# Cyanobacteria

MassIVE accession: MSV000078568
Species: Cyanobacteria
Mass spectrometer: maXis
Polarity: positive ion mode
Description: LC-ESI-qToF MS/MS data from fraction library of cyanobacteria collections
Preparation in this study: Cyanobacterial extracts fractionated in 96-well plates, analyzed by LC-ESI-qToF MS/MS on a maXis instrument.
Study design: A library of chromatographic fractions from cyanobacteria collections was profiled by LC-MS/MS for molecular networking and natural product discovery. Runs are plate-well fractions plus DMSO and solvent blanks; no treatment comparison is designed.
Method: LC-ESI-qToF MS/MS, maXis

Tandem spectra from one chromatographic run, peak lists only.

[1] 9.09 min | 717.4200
368.332:100 562.514:177 563.512:159 573.406:102 597.478:488 598.470:204 615.416:105 652.394:118 669.582:99 717.420:999

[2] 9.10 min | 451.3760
160.122:56 239.185:57 246.868:62 381.296:81 408.399:64 413.378:85 426.683:60 441.323:49 449.357:152 451.375:999

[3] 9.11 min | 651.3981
360.708:126 362.931:183 437.302:117 528.372:139 565.243:153 615.418:573 616.426:305 648.512:181 649.439:137 651.395:999

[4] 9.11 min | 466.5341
109.100:70 184.890:81 225.048:71 242.280:74 262.922:63 269.148:68 313.206:64 402.127:63 413.248:67 466.534:999

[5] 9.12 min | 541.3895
147.117:62 149.094:60 157.094:58 175.089:60 211.146:58 416.800:64 428.762:67 474.371:60 539.383:94 541.391:999

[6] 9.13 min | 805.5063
301.088:73 385.181:130 386.187:64 509.232:64 591.308:110 593.315:60 787.486:82 802.989:94 803.491:205 805.507:999

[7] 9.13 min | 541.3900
149.130:79 245.893:87 251.243:79 397.762:89 511.234:81 517.422:89 525.389:82 527.441:112 539.370:109 541.387:999

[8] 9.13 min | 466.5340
135.063:61 175.010:80 217.167:77 333.169:60 337.251:57 348.714:57 363.291:61 402.233:117 413.390:67 466.534:999

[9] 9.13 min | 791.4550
213.176:84 232.052:74 335.263:95 435.315:76 436.092:74 511.284:74 519.287:84 611.457:79 789.510:190 791.455:999

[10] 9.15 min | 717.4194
158.970:58 313.274:45 562.513:80 594.490:52 597.469:313 598.475:130 599.466:46 656.426:48 715.526:46 717.418:999

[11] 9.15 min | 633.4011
226.952:588 271.203:340 331.334:354 362.925:382 388.295:999 430.915:475 558.431:354 597.930:361 599.488:361 631.473:368

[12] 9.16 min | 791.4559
102.056:108 158.963:186 215.063:104 226.949:164 342.881:104 344.065:130 410.244:123 520.301:121 789.512:865 791.457:999
